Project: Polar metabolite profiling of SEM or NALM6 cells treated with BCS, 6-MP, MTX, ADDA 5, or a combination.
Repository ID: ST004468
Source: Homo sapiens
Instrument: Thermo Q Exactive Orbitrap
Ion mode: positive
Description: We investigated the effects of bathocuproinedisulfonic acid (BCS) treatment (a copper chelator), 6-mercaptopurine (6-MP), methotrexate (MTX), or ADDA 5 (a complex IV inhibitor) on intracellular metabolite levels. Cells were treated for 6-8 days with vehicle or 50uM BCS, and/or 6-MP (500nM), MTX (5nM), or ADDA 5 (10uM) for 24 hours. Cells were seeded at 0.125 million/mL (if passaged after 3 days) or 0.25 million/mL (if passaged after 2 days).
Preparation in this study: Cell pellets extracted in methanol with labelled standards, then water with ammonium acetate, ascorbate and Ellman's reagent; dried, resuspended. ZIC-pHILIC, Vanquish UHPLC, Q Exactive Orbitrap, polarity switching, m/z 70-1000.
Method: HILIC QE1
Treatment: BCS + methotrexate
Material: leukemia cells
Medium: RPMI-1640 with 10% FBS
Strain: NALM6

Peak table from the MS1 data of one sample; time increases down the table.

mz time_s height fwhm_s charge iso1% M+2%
124.100 222 1.6e5 35 - - -
157.097 224 8.7e5 19 - - -
225.069 224 5.6e5 13 - - -
112.087 224 5.2e5 22 - - -
154.050 224 4.0e5 25 - - -
241.154 224 4.0e5 25 - - -
164.082 224 2.8e5 32 - - -
124.099 224 2.2e5 16 - - -
181.060 224 1.9e5 21 - - -
117.066 224 1.8e5 22 - - -
154.097 224 1.8e5 24 - - -
251.102 224 1.7e5 21 - - -
87.055 224 1.6e5 46 - - -
190.071 224 1.6e5 17 - - -
334.113 224 1.5e5 33 - - -
239.175 224 1.5e5 10 - - -
229.154 224 1.3e5 14 - - -
274.091 224 1.1e5 8 - - -
238.082 224 9.8e4 10 - - -
139.050 226 7.7e5 27 - - -
126.093 226 6.3e5 19 - - -
184.071 226 5.9e5 14 - - -
227.048 226 5.5e5 22 - - -
138.066 226 5.4e5 29 - - -
124.049 226 5.3e5 16 - - -
99.055 226 5.3e5 35 - - -
149.082 226 4.9e5 22 - - -
114.055 226 4.5e5 21 - - -
140.034 226 4.2e5 17 - - -
377.984 226 3.8e5 22 - - -
237.086 226 3.4e5 17 - - -
380.984 226 3.2e5 19 - - -
309.065 226 2.7e5 16 - - -
211.053 226 2.6e5 14 - - -
215.074 226 2.4e5 11 - - -
98.047 226 2.1e5 17 - - -
110.071 226 2.1e5 19 - - -
290.123 226 1.8e5 14 - - -
398.011 226 1.8e5 17 - - -
76.039 226 1.7e5 27 - - -
257.022 226 1.5e5 10 - - -
151.097 226 1.4e5 16 - - -
290.240 226 1.4e5 29 - - -
121.063 226 1.2e5 11 - - -
267.097 226 1.1e5 32 - - -
210.087 226 9.4e4 19 - - -
155.045 227 5.4e5 43 - - -
165.077 227 1.2e5 10 - - -
406.015 229 7.6e5 6 - - -
184.006 229 6.5e5 10 - - -
86.060 229 5.3e5 22 - - -
153.042 229 4.6e5 6 - - -
455.032 229 3.8e5 29 - - -
294.054 229 3.6e5 13 - - -
424.026 229 3.2e5 17 - - -
73.076 229 3.0e5 10 - - -
581.009 229 2.9e5 10 - - -
200.001 229 2.6e5 13 - - -
173.055 229 2.5e5 13 - - -
282.054 229 2.0e5 25 - - -
303.071 229 1.9e5 13 - - -
479.032 229 1.9e5 13 - - -
429.016 229 1.5e5 24 - - -
115.086 229 1.4e5 16 - - -
766.573 229 1.3e5 22 - - -
198.095 229 1.3e5 14 - - -
809.587 229 1.3e5 25 - - -
224.103 229 1.2e5 21 - - -
181.990 230 2.1e5 29 - - -
281.099 230 1.9e5 16 - - -
172.141 230 1.2e5 19 - - -
282.115 230 1.1e5 24 - - -
156.085 232 1.1e5 21 - - -
284.124 232 9.8e4 22 - - -
89.996 232 6.8e4 13 - - -
217.082 234 4.7e5 17 - - -
199.071 234 3.7e5 22 - - -
137.059 234 2.4e5 13 - - -
276.071 234 1.5e5 25 - - -
209.055 234 1.3e5 35 - - -
140.070 234 1.3e5 57 - - -
430.001 234 1.2e5 21 - - -
354.119 234 1.0e5 11 - - -
146.117 234 9.7e4 6 - - -
774.599 234 9.6e4 19 - - -
221.092 234 9.4e4 18 - - -
150.026 234 9.3e4 13 - - -
190.086 234 8.7e4 18 - - -
245.113 235 6.3e5 35 - - -
128.101 235 4.2e5 22 - - -
191.066 235 1.2e5 25 - - -
356.168 235 1.1e5 16 - - -
311.087 235 1.1e5 24 - - -
144.081 235 1.0e5 25 - - -
286.091 237 1.8e5 29 - - -
259.092 237 1.4e5 35 - - -
146.044 237 1.3e5 18 - - -
199.116 237 1.2e5 16 - - -
421.335 237 1.1e5 30 - - -
124.075 237 9.7e4 14 - - -
203.055 237 8.5e4 24 - - -
111.081 238 3.6e5 22 - - -
146.081 238 2.9e5 30 - - -
187.071 238 2.7e5 21 - - -
200.183 238 1.2e5 72 - - -
182.081 238 8.6e4 11 - - -
118.065 240 3.0e5 32 - - -
126.101 241 6.6e5 24 - - -
149.059 241 1.3e5 22 - - -
276.195 241 1.0e5 10 - - -
304.113 241 8.3e4 14 - - -
198.076 243 9.4e5 21 1 11 -
162.055 243 6.8e5 29 - - -
114.066 243 6.7e5 21 - - -
103.054 243 1.7e5 17 - - -
158.090 243 1.0e5 13 - - -
280.100 243 9.6e4 24 - - -
790.622 243 9.5e4 11 - - -
356.108 243 9.4e4 19 - - -
317.097 243 9.1e4 27 - - -
664.457 243 8.3e4 13 - - -
239.149 243 7.7e4 13 - - -
175.110 245 9.1e5 25 - - -
192.086 245 6.4e5 21 - - -
294.054 245 1.4e5 8 - - -
152.107 245 1.3e5 25 - - -
502.243 245 1.3e5 21 - - -
131.085 245 1.0e5 126 - - -
747.607 245 9.4e4 17 - - -
261.108 245 8.0e4 19 - - -
291.118 246 3.1e5 21 - - -
200.055 246 1.2e5 11 - - -
233.113 246 1.0e5 6 - - -
239.012 246 8.3e4 22 - - -
165.066 248 5.6e5 29 - - -
273.119 248 2.7e5 22 - - -
178.159 248 9.5e4 67 - - -
317.134 248 9.3e4 19 - - -
147.091 248 9.0e4 46 - - -
254.125 249 3.4e5 18 - - -
136.021 249 1.6e5 147 - - -
255.097 249 1.3e5 24 - - -
198.022 251 6.2e5 11 - - -
351.981 251 3.9e5 10 - - -
169.977 251 3.0e5 8 - - -
122.006 251 2.8e5 10 - - -
124.051 251 2.1e5 18 - - -
80.049 251 2.0e5 38 - - -
158.018 251 1.7e5 10 - - -
121.063 251 1.6e5 46 - - -
151.050 251 1.5e5 33 - - -
135.080 251 1.5e5 27 - - -
179.045 251 1.3e5 19 - - -
199.144 251 9.6e4 13 - - -
337.048 251 9.1e4 10 - - -
365.997 253 6.5e5 10 - - -
202.016 253 2.8e5 8 - - -
610.983 253 1.4e5 33 - - -
108.044 253 1.1e5 30 - - -
166.050 254 4.3e5 27 - - -
119.060 254 2.2e5 8 - - -
382.016 254 1.5e5 13 - - -
396.998 254 1.4e5 54 - - -
187.107 254 9.2e4 29 - - -
190.050 256 1.9e5 169 - - -
365.026 256 7.8e4 11 - - -
417.004 257 4.6e5 49 - - -
271.038 257 3.7e5 27 - - -
185.055 257 2.6e5 21 - - -
226.071 257 2.0e5 19 - - -
544.032 257 1.6e5 22 - - -
89.996 257 1.3e5 33 - - -
85.076 257 1.1e5 13 - - -
282.116 257 8.5e4 13 - - -
744.589 259 9.1e4 19 - - -
207.076 261 8.1e4 14 - - -
158.045 264 3.4e5 11 - - -
270.315 264 2.1e5 37 - - -
346.979 264 1.4e5 30 - - -
502.243 264 1.3e5 27 - - -
234.148 264 1.2e5 94 - - -
227.183 264 1.0e5 27 - - -
133.079 264 7.6e4 14 - - -
345.129 264 6.7e4 16 - - -
364.989 265 9.6e5 25 - - -
186.067 265 2.2e5 13 - - -
185.089 265 1.6e5 18 - - -
350.986 265 1.3e5 11 - - -
348.994 265 1.0e5 14 - - -
251.185 265 7.1e4 19 - - -
124.063 267 8.6e5 17 - - -
122.060 267 6.6e5 13 - - -
204.123 267 6.0e5 21 - - -
406.016 267 4.7e5 6 - - -
107.060 267 4.6e5 6 - - -
379.976 267 4.5e5 18 - - -
351.010 267 3.9e5 14 - - -
335.015 267 3.5e5 13 - - -
202.094 267 2.5e5 17 - - -
120.044 267 2.5e5 118 - - -
352.017 267 2.0e5 29 - - -
152.016 267 1.8e5 102 - - -
274.103 267 1.8e5 22 - - -
378.075 267 1.7e5 11 - - -
212.072 267 1.5e5 14 - - -
330.081 267 1.4e5 17 - - -
182.045 267 1.4e5 19 - - -
139.086 267 1.4e5 46 - - -
276.196 267 1.3e5 16 - - -
429.017 267 1.2e5 22 - - -
338.341 267 1.2e5 57 - - -
203.091 267 1.2e5 22 - - -
274.092 267 1.1e5 25 - - -
142.073 267 1.1e5 8 - - -
760.960 267 1.0e5 13 - - -
209.055 267 1.0e5 13 - - -
147.080 267 9.5e4 51 - - -
234.060 267 9.1e4 10 - - -
82.052 269 8.3e5 8 - - -
139.074 269 4.2e5 11 - - -
152.034 269 2.7e5 134 - - -
209.092 269 1.4e5 43 - - -
98.047 269 1.4e5 18 - - -
105.045 269 1.4e5 13 - - -
96.068 269 1.2e5 27 - - -
109.052 269 1.2e5 13 - - -
98.074 269 1.2e5 30 - - -
239.139 269 1.1e5 84 - - -
213.159 269 9.2e4 25 - - -
198.185 269 8.7e4 19 - - -
91.723 269 7.1e4 19 - - -
186.087 270 1.1e5 21 - - -
314.134 270 8.4e4 21 - - -
338.157 270 8.0e4 16 - - -
378.968 272 7.9e5 70 - - -
528.073 272 1.0e5 24 - - -
174.089 272 9.7e4 13 - - -
380.964 272 9.3e4 16 - - -
365.026 272 7.3e4 8 - - -
148.087 273 2.2e5 14 - - -
413.983 273 2.1e5 56 - - -
172.141 273 7.8e4 13 - - -
369.092 273 7.5e4 32 - - -
196.108 273 7.3e4 8 - - -
491.983 275 1.3e5 62 - - -
282.116 275 8.7e4 14 - - -
121.069 275 7.8e4 22 - - -
317.134 275 7.4e4 10 - - -
144.982 276 4.7e5 45 - - -
413.977 276 2.5e5 56 - - -
286.139 276 1.6e5 25 - - -
160.060 276 1.5e5 29 - - -
89.997 276 1.2e5 14 - - -
292.113 276 7.4e4 13 - - -
275.123 278 7.2e5 25 - - -
146.980 278 2.8e5 18 - - -
205.090 278 2.3e5 22 - - -
414.034 278 1.8e5 16 - - -
266.088 278 1.7e5 27 - - -
334.112 280 7.5e4 8 - - -
124.125 281 3.1e5 19 - - -
187.180 281 1.9e5 22 - - -
147.055 281 1.7e5 115 - - -
290.240 281 1.1e5 53 - - -
158.190 283 8.1e4 13 - - -
156.011 284 8.4e5 6 - - -
406.016 284 3.7e5 11 - - -
565.998 284 3.1e5 14 - - -
323.015 284 1.2e5 8 - - -
124.106 286 1.2e5 16 - - -
97.039 286 1.1e5 29 - - -
246.060 288 8.9e5 10 - - -
395.995 288 7.7e5 24 - - -
385.069 288 5.8e5 27 1 23 -
366.075 288 5.8e5 8 - - -
166.108 288 5.6e5 14 - - -
384.085 288 4.4e5 10 - - -
413.022 288 4.1e5 16 - - -
323.087 288 3.7e5 10 - - -
345.086 288 3.3e5 6 - - -
73.076 288 3.2e5 10 - - -
341.097 288 3.0e5 11 - - -
398.977 288 2.9e5 8 - - -
332.097 288 2.9e5 11 - - -
127.050 288 2.6e5 13 - - -
348.064 288 2.6e5 11 - - -
561.073 288 2.4e5 13 - - -
269.076 288 2.4e5 14 - - -
238.082 288 2.1e5 29 - - -
413.082 288 1.9e5 8 - - -
430.001 288 1.8e5 46 - - -
242.066 288 1.7e5 24 - - -
276.071 288 1.7e5 27 - - -
264.107 288 1.5e5 81 - - -
289.102 288 1.5e5 26 - - -
96.055 288 1.4e5 18 - - -
196.071 288 1.2e5 8 - - -
196.119 289 7.8e5 18 - - -
137.082 289 6.2e5 16 - - -
140.082 289 6.0e5 77 - - -
124.123 289 4.1e5 57 - - -
167.045 289 4.0e5 13 - - -
197.103 289 3.1e5 14 - - -
126.066 289 2.3e5 77 - - -
195.135 289 1.8e5 14 - - -
317.097 289 1.8e5 24 - - -
97.076 289 1.6e5 18 - - -
217.097 289 1.6e5 25 - - -
591.084 289 1.5e5 8 - - -
136.050 289 1.4e5 18 - - -
216.043 289 1.3e5 11 - - -
191.027 289 1.3e5 14 - - -
196.006 289 1.3e5 87 - - -
87.055 289 1.2e5 14 - - -
182.092 289 1.2e5 19 - - -
179.045 289 1.2e5 14 - - -
230.023 289 1.1e5 13 - - -
182.056 289 1.1e5 16 - - -
188.091 289 1.0e5 14 - - -
178.108 291 8.0e5 16 - - -
184.006 291 7.4e5 14 - - -
202.108 291 6.9e5 8 - - -
367.005 291 5.3e5 35 - - -
139.074 291 3.8e5 32 - - -
161.082 291 3.7e5 16 - - -
383.000 291 3.3e5 16 - - -
215.066 291 3.2e5 11 - - -
304.051 291 3.0e5 10 - - -
387.103 291 2.9e5 22 - - -
202.016 291 2.7e5 11 - - -
272.087 291 2.7e5 27 - - -
316.066 291 2.6e5 8 - - -
112.087 291 2.5e5 13 - - -
791.966 291 2.5e5 27 - - -
183.022 291 2.1e5 11 - - -
385.088 291 2.0e5 11 - - -
89.071 291 2.0e5 18 - - -
200.001 291 1.9e5 10 - - -
382.016 291 1.8e5 16 - - -
211.053 291 1.7e5 14 - - -
227.048 291 1.6e5 14 - - -
290.086 291 1.3e5 126 - - -
166.061 291 1.3e5 13 - - -
420.956 291 1.2e5 16 - - -
257.113 291 1.2e5 24 - - -
246.097 291 1.2e5 40 - - -
228.134 291 1.0e5 21 - - -
133.079 291 9.1e4 80 - - -
189.066 291 8.1e4 8 - - -
273.071 292 8.9e5 24 - - -
79.021 292 8.4e5 61 - - -
445.108 292 8.3e5 14 1 23 -
365.997 292 7.5e5 8 - - -
207.076 292 6.8e5 14 - - -
301.048 292 6.3e5 14 - - -
138.115 292 4.8e5 11 - - -
154.061 292 3.1e5 32 - - -
162.076 292 2.9e5 21 - - -
319.020 292 2.6e5 14 - - -
227.066 292 2.1e5 22 - - -
206.066 292 2.0e5 40 - - -
233.113 292 2.0e5 22 - - -
124.073 292 1.8e5 46 - - -
369.092 292 1.8e5 18 - - -
230.066 292 1.6e5 43 - - -
124.063 292 1.6e5 29 - - -
84.055 292 1.5e5 16 - - -
297.108 292 1.4e5 16 - - -
812.612 292 1.4e5 38 - - -
183.040 292 1.3e5 11 - - -
144.081 292 1.3e5 24 - - -
305.097 292 1.3e5 19 - - -
356.108 292 1.3e5 13 - - -
196.108 292 1.3e5 21 - - -
202.180 292 1.2e5 11 - - -
216.097 292 1.2e5 16 - - -
316.102 292 1.2e5 45 - - -
172.133 292 1.1e5 19 - - -
299.087 292 1.1e5 22 - - -
170.044 292 1.0e5 21 - - -
274.092 292 1.0e5 38 - - -
130.086 292 9.9e4 13 - - -
373.124 292 9.3e4 8 - - -
262.092 294 9.3e5 59 - - -
130.159 294 4.8e5 42 - - -
358.124 294 4.8e5 21 - - -
460.041 294 4.6e5 11 - - -
124.077 294 4.4e5 6 - - -
188.055 294 3.8e5 19 - - -
124.049 294 3.7e5 21 - - -
187.071 294 2.2e5 24 - - -
277.102 294 1.9e5 19 - - -
124.071 294 1.6e5 43 - - -
124.100 294 1.6e5 30 - - -
103.050 294 1.2e5 21 - - -
251.102 294 1.1e5 18 - - -
283.038 294 1.1e5 14 - - -
113.034 294 1.0e5 37 - - -
433.330 294 9.0e4 16 - - -
284.069 296 2.3e5 16 - - -
